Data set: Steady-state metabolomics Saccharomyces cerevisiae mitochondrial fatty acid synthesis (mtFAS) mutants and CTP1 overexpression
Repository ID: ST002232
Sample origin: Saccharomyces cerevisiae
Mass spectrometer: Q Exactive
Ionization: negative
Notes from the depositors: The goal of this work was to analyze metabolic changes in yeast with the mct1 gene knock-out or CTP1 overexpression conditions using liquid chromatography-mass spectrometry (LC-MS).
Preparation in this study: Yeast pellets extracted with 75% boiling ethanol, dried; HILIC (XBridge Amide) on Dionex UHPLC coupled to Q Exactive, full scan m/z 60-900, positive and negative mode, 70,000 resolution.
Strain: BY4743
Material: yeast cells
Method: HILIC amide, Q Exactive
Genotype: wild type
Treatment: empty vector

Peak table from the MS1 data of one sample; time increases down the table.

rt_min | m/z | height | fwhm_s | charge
11.15 | 303.024 | 1.8e6 | 7 | -
11.16 | 287.050 | 4.2e6 | 7 | -
11.17 | 134.035 | 3.5e6 | 15 | -
11.17 | 322.982 | 2.3e6 | 7 | -
11.17 | 116.007 | 2.0e6 | 8 | -
11.18 | 287.038 | 1.6e6 | 6 | 1
11.19 | 109.041 | 4.4e6 | 3 | -
11.19 | 130.042 | 4.0e6 | 6 | -
11.19 | 89.044 | 3.7e6 | 10 | -
11.19 | 107.045 | 1.6e6 | 3 | -
11.20 | 133.038 | 1.9e6 | 7 | -
11.20 | 88.043 | 6.4e6 | 5 | 1
11.21 | 293.099 | 2.6e6 | 10 | -
11.21 | 143.976 | 2.3e6 | 4 | -
11.21 | 133.028 | 1.8e6 | 17 | -
11.22 | 83.025 | 2.5e6 | 3 | -
11.22 | 203.068 | 1.6e6 | 8 | -
11.23 | 366.049 | 3.3e6 | 18 | -
11.24 | 274.961 | 7.7e6 | 9 | -
11.24 | 231.956 | 2.0e6 | 9 | -
11.24 | 133.038 | 1.9e6 | 5 | -
11.24 | 177.040 | 1.7e6 | 14 | -
11.25 | 330.056 | 1.4e6 | 9 | -
11.27 | 109.041 | 5.7e6 | 5 | -
11.27 | 107.037 | 4.0e6 | 3 | -
11.27 | 118.042 | 3.9e6 | 3 | -
11.27 | 131.037 | 3.6e6 | 7 | 1
11.27 | 83.025 | 3.5e6 | 5 | -
11.27 | 120.057 | 3.5e6 | 18 | -
11.27 | 82.030 | 1.4e6 | 3 | -
11.29 | 389.133 | 1.4e6 | 10 | -
11.30 | 365.051 | 6.5e6 | 24 | -
11.30 | 373.061 | 2.0e6 | 8 | 1
11.32 | 131.037 | 2.6e6 | 6 | -
11.33 | 88.043 | 3.3e6 | 4 | 1
11.33 | 113.036 | 4.8e6 | 2 | -
11.34 | 316.117 | 4.7e6 | 10 | 1
11.34 | 83.025 | 2.5e6 | 1 | -
11.34 | 383.114 | 2.1e6 | 14 | -
11.35 | 158.010 | 8.1e6 | 12 | -
11.35 | 157.026 | 3.4e6 | 13 | -
11.35 | 175.041 | 3.3e6 | 7 | -
11.35 | 175.042 | 2.7e6 | 11 | -
11.35 | 432.139 | 1.6e6 | 8 | -
11.36 | 109.041 | 4.1e6 | 3 | -
11.36 | 302.101 | 3.2e6 | 10 | 1
11.37 | 299.101 | 2.9e6 | 8 | 1
11.37 | 175.042 | 1.8e6 | 5 | -
11.38 | 113.036 | 3.8e6 | 3 | -
11.38 | 367.046 | 2.4e6 | 22 | 1
11.38 | 243.083 | 1.7e6 | 9 | -
11.39 | 307.115 | 2.8e6 | 22 | -
11.40 | 109.041 | 4.8e6 | 2 | -
11.40 | 83.025 | 2.9e6 | 4 | -
11.40 | 217.083 | 2.4e6 | 20 | -
11.40 | 107.037 | 3.0e6 | 9 | -
11.40 | 272.078 | 1.7e6 | 11 | -
11.41 | 109.041 | 5.0e6 | 1 | -
11.41 | 389.036 | 1.7e6 | 10 | 1
11.41 | 219.070 | 1.5e6 | 9 | -
11.43 | 522.098 | 2.5e6 | 7 | 1
11.43 | 109.041 | 5.2e6 | 2 | -
11.44 | 113.036 | 2.6e6 | 11 | -
11.46 | 133.015 | 9.2e6 | 4 | 1
11.47 | 83.025 | 3.0e6 | 3 | -
11.49 | 118.051 | 2.8e6 | 19 | -
11.51 | 131.047 | 4.0e6 | 11 | 1
11.52 | 109.041 | 5.0e6 | 3 | -
11.52 | 93.046 | 3.1e6 | 10 | -
11.52 | 110.073 | 1.6e6 | 9 | -
11.53 | 496.179 | 3.9e6 | 5 | 1
11.53 | 137.036 | 3.6e6 | 12 | -
11.53 | 347.088 | 3.6e6 | 7 | 1
11.55 | 184.002 | 9.6e6 | 17 | -
11.55 | 131.083 | 6.4e6 | 13 | -
11.55 | 346.055 | 1.8e6 | 13 | -
11.56 | 169.986 | 2.8e6 | 18 | -
11.56 | 109.041 | 6.4e6 | 17 | -
11.56 | 136.052 | 3.3e6 | 21 | 1
11.56 | 297.061 | 1.5e6 | 5 | -
11.56 | 173.047 | 1.4e6 | 24 | -
11.58 | 221.067 | 1.9e6 | 26 | -
11.58 | 253.948 | 1.7e6 | 16 | -
11.58 | 444.032 | 1.6e6 | 16 | -
11.59 | 256.023 | 2.3e6 | 15 | -
11.60 | 174.089 | 3.1e6 | 13 | -
11.60 | 267.963 | 4.4e6 | 16 | -
11.61 | 338.109 | 2.7e6 | 14 | -
11.62 | 131.047 | 3.0e6 | 3 | -
11.62 | 281.979 | 2.2e6 | 16 | -
11.62 | 130.932 | 1.9e6 | 6 | -
11.62 | 113.025 | 1.7e6 | 29 | -
11.65 | 192.018 | 2.6e6 | 16 | -
11.65 | 114.937 | 3.7e6 | 12 | -
11.66 | 130.041 | 9.1e6 | 9 | -
11.66 | 132.057 | 7.0e6 | 16 | 1
11.66 | 91.030 | 6.0e6 | 24 | -
11.66 | 171.068 | 5.7e6 | 15 | 1
11.66 | 157.052 | 5.3e6 | 9 | 1
11.66 | 120.057 | 4.6e6 | 20 | -
11.66 | 148.052 | 4.4e6 | 23 | -
11.66 | 134.036 | 4.0e6 | 23 | -
11.66 | 131.037 | 3.5e6 | 9 | -
11.66 | 159.068 | 3.4e6 | 16 | 1
11.66 | 105.046 | 3.2e6 | 25 | -
11.66 | 163.063 | 3.1e6 | 16 | -
11.66 | 144.057 | 3.0e6 | 16 | -
11.66 | 116.026 | 2.7e6 | 16 | -
11.66 | 121.052 | 2.7e6 | 24 | -
11.66 | 160.052 | 2.4e6 | 16 | -
11.66 | 133.052 | 2.3e6 | 20 | -
11.66 | 107.045 | 2.3e6 | 12 | -
11.66 | 198.079 | 2.3e6 | 9 | -
11.66 | 107.026 | 2.1e6 | 27 | -
11.66 | 183.068 | 2.1e6 | 8 | -
11.66 | 187.063 | 2.0e6 | 19 | -
11.66 | 162.068 | 2.0e6 | 17 | -
11.66 | 150.068 | 2.0e6 | 17 | -
11.66 | 146.073 | 1.9e6 | 5 | -
11.66 | 210.079 | 1.9e6 | 9 | -
11.66 | 189.078 | 1.9e6 | 17 | -
11.66 | 133.041 | 1.9e6 | 14 | -
11.66 | 186.079 | 1.6e6 | 13 | -
11.66 | 89.015 | 1.6e6 | 16 | -
11.66 | 185.083 | 1.5e6 | 16 | -
11.66 | 173.083 | 1.5e6 | 16 | -
11.66 | 142.041 | 1.4e6 | 16 | -
11.67 | 131.047 | 2.6e6 | 4 | -
11.68 | 214.049 | 4.5e6 | 9 | -
11.68 | 116.935 | 1.7e6 | 9 | -
11.69 | 85.004 | 2.2e6 | 31 | -
11.71 | 289.995 | 1.8e6 | 13 | -
11.72 | 403.556 | 4.7e6 | 12 | 1
11.72 | 436.906 | 2.9e6 | 9 | -
11.72 | 156.057 | 2.0e6 | 12 | -
11.73 | 131.047 | 1.8e6 | 2 | -
11.73 | 254.968 | 4.7e6 | 9 | -
11.73 | 123.981 | 1.8e6 | 11 | -
11.73 | 144.974 | 1.5e6 | 13 | -
11.74 | 352.945 | 9.5e6 | 9 | -
11.74 | 354.943 | 2.1e6 | 8 | 1
11.74 | 588.835 | 1.5e6 | 8 | -
11.74 | 452.920 | 1.5e6 | 7 | -
11.74 | 335.930 | 1.4e6 | 9 | -
11.74 | 338.929 | 5.1e6 | 10 | 1
11.74 | 139.976 | 5.0e6 | 12 | -
11.74 | 240.952 | 2.2e6 | 9 | -
11.75 | 157.994 | 2.7e6 | 10 | 1
11.75 | 450.922 | 4.9e6 | 8 | -
11.75 | 158.989 | 4.9e6 | 12 | 1
11.75 | 548.899 | 1.6e6 | 8 | -
11.75 | 310.934 | 1.6e6 | 10 | -
11.75 | 404.057 | 1.6e6 | 10 | -
11.75 | 408.911 | 1.5e6 | 10 | -
11.76 | 128.960 | 3.0e6 | 14 | -
11.78 | 232.083 | 1.9e6 | 13 | -
11.79 | 190.072 | 3.4e6 | 14 | -
11.79 | 154.051 | 2.6e6 | 13 | -
11.79 | 214.073 | 1.4e6 | 22 | -
11.79 | 119.035 | 2.5e6 | 14 | -
11.80 | 112.041 | 4.4e6 | 13 | -
11.81 | 250.093 | 7.3e6 | 13 | -
11.81 | 142.051 | 7.0e6 | 13 | -
11.81 | 202.073 | 2.3e6 | 14 | -
11.81 | 124.041 | 2.3e6 | 14 | -
11.81 | 341.109 | 2.3e6 | 7 | 1
11.81 | 428.847 | 6.6e6 | 9 | 1
11.81 | 220.083 | 2.9e6 | 13 | 1
11.81 | 512.809 | 2.5e6 | 8 | -
11.81 | 110.025 | 1.6e6 | 13 | -
11.82 | 340.125 | 9.8e6 | 10 | 1
11.82 | 526.824 | 4.0e6 | 7 | 1
11.82 | 321.130 | 4.0e6 | 3 | 1
11.82 | 160.062 | 3.7e6 | 13 | -
11.82 | 624.802 | 1.5e6 | 6 | -
11.83 | 161.046 | 8.3e6 | 9 | 1
11.83 | 414.832 | 3.7e6 | 8 | -
11.83 | 281.108 | 3.0e6 | 6 | 1
11.83 | 87.009 | 1.8e6 | 8 | -
11.84 | 318.852 | 2.9e6 | 11 | -
11.84 | 313.855 | 2.6e6 | 9 | -
11.84 | 588.711 | 1.8e6 | 8 | -
11.84 | 176.998 | 4.9e6 | 7 | 1
11.84 | 239.077 | 3.7e6 | 9 | 1
11.84 | 302.839 | 2.8e6 | 13 | -
11.84 | 225.062 | 2.7e6 | 8 | -
11.84 | 602.727 | 2.7e6 | 8 | -
11.84 | 222.062 | 1.5e6 | 6 | -
11.85 | 251.097 | 2.7e6 | 6 | 1
11.85 | 234.892 | 2.4e6 | 11 | -
11.86 | 218.877 | 7.4e6 | 19 | -
11.86 | 134.916 | 3.6e6 | 8 | -
11.86 | 406.773 | 8.4e6 | 14 | -
11.86 | 332.868 | 5.5e6 | 12 | -
11.86 | 490.734 | 3.6e6 | 15 | -
11.86 | 506.747 | 3.2e6 | 10 | -
11.86 | 492.731 | 1.6e6 | 12 | -
11.87 | 392.757 | 7.1e6 | 17 | -
11.87 | 504.749 | 5.8e6 | 12 | -
11.87 | 566.636 | 3.7e6 | 16 | -
11.87 | 408.770 | 3.0e6 | 17 | -
11.87 | 116.929 | 6.1e6 | 2 | -
11.87 | 568.634 | 1.9e6 | 13 | -
11.87 | 117.020 | 1.6e6 | 2 | -
11.88 | 83.025 | 2.7e6 | 3 | -
11.88 | 88.041 | 5.0e6 | 2 | -
11.88 | 115.004 | 4.4e6 | 2 | -
11.88 | 175.036 | 2.4e6 | 2 | -
11.88 | 194.906 | 1.7e6 | 2 | -
11.89 | 133.015 | 6.8e6 | 3 | 1
11.89 | 278.981 | 3.5e6 | 2 | 1
11.89 | 394.754 | 2.5e6 | 17 | -
11.90 | 138.971 | 4.3e6 | 4 | -
11.90 | 406.066 | 1.9e6 | 8 | -
11.91 | 656.554 | 4.4e6 | 14 | -
11.91 | 658.552 | 3.0e6 | 13 | -
11.91 | 156.927 | 2.3e6 | 2 | -
11.91 | 252.915 | 2.0e6 | 1 | -
11.91 | 176.934 | 1.5e6 | 3 | -
11.91 | 175.937 | 1.5e6 | 3 | -
11.91 | 196.886 | 5.0e6 | 4 | -
11.92 | 79.957 | 6.0e6 | 3 | -
11.93 | 618.598 | 6.5e6 | 14 | -
11.93 | 756.521 | 1.6e6 | 14 | -
11.94 | 154.063 | 4.7e6 | 3 | -
11.94 | 486.669 | 1.8e6 | 14 | -
11.94 | 158.939 | 1.8e6 | 5 | -
11.97 | 154.063 | 3.5e6 | 6 | -
11.98 | 97.960 | 6.1e6 | 6 | -
11.98 | 176.998 | 4.1e6 | 2 | -
11.99 | 177.922 | 1.7e6 | 18 | -
11.99 | 79.957 | 7.0e6 | 4 | -
12.00 | 134.916 | 3.5e6 | 13 | -
12.00 | 233.087 | 3.4e6 | 10 | -
12.01 | 79.957 | 8.9e6 | 2 | -
12.01 | 754.523 | 2.1e6 | 14 | -
12.02 | 272.837 | 2.9e6 | 15 | -
12.02 | 584.637 | 1.4e6 | 13 | -
12.03 | 620.595 | 3.7e6 | 14 | -
12.03 | 718.563 | 2.9e6 | 12 | -
12.03 | 312.790 | 1.6e6 | 17 | -
12.04 | 263.097 | 5.0e6 | 9 | -
12.04 | 716.566 | 4.3e6 | 12 | -
12.04 | 546.681 | 2.1e6 | 12 | -
12.04 | 79.957 | 8.7e6 | 1 | -
12.05 | 176.998 | 5.2e6 | 1 | -
12.05 | 814.533 | 2.9e6 | 10 | -
12.05 | 180.922 | 3.5e6 | 17 | -
12.05 | 816.530 | 2.1e6 | 11 | -
12.06 | 194.937 | 5.6e6 | 18 | -
12.06 | 448.713 | 2.0e6 | 15 | -
12.07 | 582.638 | 5.5e6 | 13 | -
12.07 | 678.609 | 7.1e6 | 12 | 1
12.08 | 156.991 | 5.0e6 | 2 | -
12.08 | 410.756 | 1.6e6 | 8 | -
12.08 | 641.654 | 1.8e6 | 5 | -
12.09 | 176.998 | 1.9e6 | 2 | -
12.10 | 194.938 | 2.6e6 | 2 | -
12.10 | 233.883 | 4.3e6 | 15 | -
12.10 | 914.498 | 2.8e6 | 9 | -
12.10 | 780.572 | 2.4e6 | 9 | -
12.10 | 236.877 | 1.8e6 | 12 | -
12.11 | 176.998 | 9.7e6 | 2 | -
12.11 | 106.041 | 7.8e6 | 2 | -
12.11 | 109.041 | 2.6e6 | 2 | -
12.11 | 912.501 | 3.6e6 | 8 | -
12.11 | 778.574 | 7.7e6 | 9 | 1
12.11 | 644.648 | 3.9e6 | 10 | -
12.11 | 508.724 | 3.2e6 | 6 | -
12.12 | 97.960 | 9.8e6 | 1 | -
12.12 | 370.803 | 8.8e6 | 10 | -
12.17 | 106.041 | 4.9e6 | 2 | -
12.17 | 176.917 | 9.5e6 | 8 | -
12.17 | 195.927 | 3.9e6 | 7 | -
12.18 | 579.947 | 4.0e6 | 6 | -
12.18 | 715.870 | 2.2e6 | 7 | -
12.18 | 330.851 | 1.7e6 | 8 | -
12.18 | 446.018 | 1.6e6 | 6 | -
12.18 | 741.998 | 2.7e6 | 4 | -
12.19 | 314.864 | 3.0e6 | 5 | 1
12.20 | 259.839 | 5.7e6 | 11 | -
12.20 | 179.883 | 3.1e6 | 7 | -
12.20 | 97.965 | 3.0e6 | 2 | -
12.21 | 90.010 | 1.8e6 | 2 | -
12.21 | 128.040 | 1.6e6 | 19 | -
12.22 | 216.909 | 4.6e6 | 14 | -
12.24 | 392.051 | 2.0e6 | 6 | -
12.24 | 138.971 | 4.7e6 | 5 | -
12.24 | 176.998 | 4.6e6 | 2 | -
12.25 | 174.938 | 4.8e6 | 3 | -
12.25 | 116.929 | 3.4e6 | 13 | -
12.25 | 196.886 | 2.4e6 | 10 | -
12.25 | 158.939 | 2.1e6 | 3 | -
12.25 | 171.007 | 2.5e6 | 18 | -
12.25 | 396.037 | 1.7e6 | 3 | -
12.25 | 415.067 | 1.7e6 | 2 | -
12.25 | 480.963 | 1.4e6 | 1 | -
12.26 | 481.979 | 2.3e6 | 7 | -
12.28 | 134.916 | 2.7e6 | 6 | -
12.30 | 324.032 | 3.5e6 | 7 | -
12.32 | 360.985 | 1.6e6 | 5 | 1
12.32 | 603.004 | 4.5e6 | 4 | 1
12.32 | 259.013 | 1.6e6 | 3 | -
12.33 | 439.077 | 3.4e6 | 2 | 1
12.33 | 438.092 | 7.6e6 | 7 | 1
12.33 | 268.916 | 2.5e6 | 2 | 1
12.33 | 406.066 | 1.5e6 | 2 | 1
12.34 | 270.932 | 2.1e6 | 2 | 1
12.35 | 445.981 | 3.2e6 | 2 | 1
12.35 | 106.041 | 8.7e6 | 12 | 1
12.35 | 298.070 | 2.7e6 | 8 | -
12.35 | 132.057 | 1.9e6 | 7 | 1
12.35 | 91.030 | 1.8e6 | 12 | -
12.35 | 130.041 | 1.7e6 | 8 | -
12.36 | 587.030 | 4.1e6 | 4 | 1
12.36 | 440.050 | 2.4e6 | 2 | 1
12.36 | 83.025 | 1.8e6 | 1 | -
12.36 | 109.041 | 2.2e6 | 13 | -
12.36 | 194.906 | 1.6e6 | 3 | -
12.36 | 203.068 | 2.2e6 | 4 | -
12.36 | 221.067 | 1.6e6 | 8 | 1
12.37 | 118.942 | 2.1e6 | 7 | -
12.38 | 175.061 | 5.6e6 | 5 | 1
12.38 | 130.088 | 2.6e6 | 96 | -
12.38 | 376.102 | 7.3e6 | 3 | 1
12.38 | 495.195 | 2.8e6 | 2 | 1
12.38 | 200.945 | 2.0e6 | 5 | -
12.39 | 104.036 | 2.2e6 | 4 | -
12.39 | 190.072 | 1.7e6 | 4 | -
12.39 | 266.088 | 1.5e6 | 4 | -
12.39 | 88.041 | 1.5e6 | 15 | -
12.39 | 118.051 | 2.7e6 | 4 | -
12.39 | 404.105 | 1.9e6 | 3 | 1
12.39 | 145.062 | 1.7e6 | 7 | -
12.39 | 307.115 | 1.6e6 | 5 | 1
12.40 | 146.046 | 4.9e6 | 7 | -
12.41 | 133.015 | 5.9e6 | 5 | -
12.41 | 308.099 | 5.8e6 | 6 | 1
12.41 | 115.004 | 2.1e6 | 7 | -
12.41 | 200.057 | 1.7e6 | 5 | -
12.41 | 290.088 | 1.6e6 | 6 | 1
12.41 | 218.067 | 1.6e6 | 6 | -
12.42 | 132.031 | 8.3e6 | 6 | 1
12.42 | 204.051 | 2.0e6 | 3 | -
12.42 | 304.061 | 2.4e6 | 2 | 1
12.42 | 578.010 | 2.4e6 | 5 | 1
12.42 | 300.049 | 1.6e6 | 12 | 1
12.42 | 730.090 | 1.4e6 | 4 | -
12.43 | 298.070 | 2.7e6 | 3 | 1
12.43 | 85.004 | 1.5e6 | 16 | -
12.43 | 162.041 | 1.4e6 | 3 | -
12.43 | 347.040 | 2.8e6 | 7 | -
12.43 | 422.954 | 1.9e6 | 3 | 1
12.43 | 562.036 | 7.5e6 | 4 | 1
12.43 | 684.084 | 2.6e6 | 5 | 1
12.45 | 272.000 | 3.1e6 | 7 | -
12.45 | 782.061 | 5.4e6 | 4 | 1
12.45 | 439.086 | 4.5e6 | 4 | -
12.45 | 638.031 | 3.5e6 | 4 | -
12.45 | 117.020 | 1.5e6 | 3 | -
12.46 | 660.014 | 1.9e6 | 6 | 1
12.46 | 96.964 | 5.0e6 | 4 | -
12.46 | 259.010 | 1.6e6 | 5 | -
12.47 | 112.041 | 3.1e6 | 2 | -
12.47 | 382.550 | 2.5e6 | 4 | -
12.47 | 174.947 | 1.7e6 | 20 | -
12.47 | 220.900 | 1.9e6 | 5 | -
12.48 | 336.878 | 1.7e6 | 5 | -
12.49 | 219.018 | 2.1e6 | 6 | -
12.49 | 296.895 | 1.4e6 | 7 | -
12.50 | 336.887 | 7.0e6 | 6 | -
12.50 | 314.905 | 6.6e6 | 10 | -
12.50 | 318.877 | 4.0e6 | 7 | -
12.50 | 456.847 | 2.9e6 | 5 | -
12.50 | 434.865 | 2.1e6 | 5 | -
12.50 | 352.861 | 2.0e6 | 13 | -
12.50 | 440.089 | 1.5e6 | 7 | 1
12.50 | 216.919 | 3.8e6 | 9 | -
12.50 | 454.572 | 2.1e6 | 4 | -
12.50 | 178.973 | 8.2e6 | 12 | 1
12.50 | 158.926 | 4.9e6 | 7 | -
12.50 | 127.002 | 4.5e6 | 16 | -
12.51 | 194.947 | 8.8e6 | 13 | -
12.51 | 164.957 | 5.4e6 | 11 | -
12.52 | 506.089 | 4.1e6 | 7 | -
12.52 | 408.113 | 2.5e6 | 7 | -
12.52 | 656.039 | 1.8e6 | 4 | 1
12.53 | 236.057 | 1.5e6 | 60 | -
12.53 | 205.035 | 3.9e6 | 8 | -
12.53 | 100.041 | 1.8e6 | 6 | -
12.54 | 70.030 | 7.5e6 | 6 | 1
12.54 | 124.041 | 7.5e6 | 7 | -
12.54 | 73.029 | 1.8e6 | 4 | -
12.54 | 89.025 | 9.3e6 | 6 | 1
12.54 | 460.084 | 7.8e6 | 7 | 1
12.54 | 160.062 | 7.3e6 | 5 | -
12.54 | 202.072 | 6.5e6 | 6 | -
12.54 | 383.131 | 5.5e6 | 6 | 1
12.54 | 179.056 | 4.4e6 | 8 | 1
12.54 | 580.043 | 4.2e6 | 7 | -
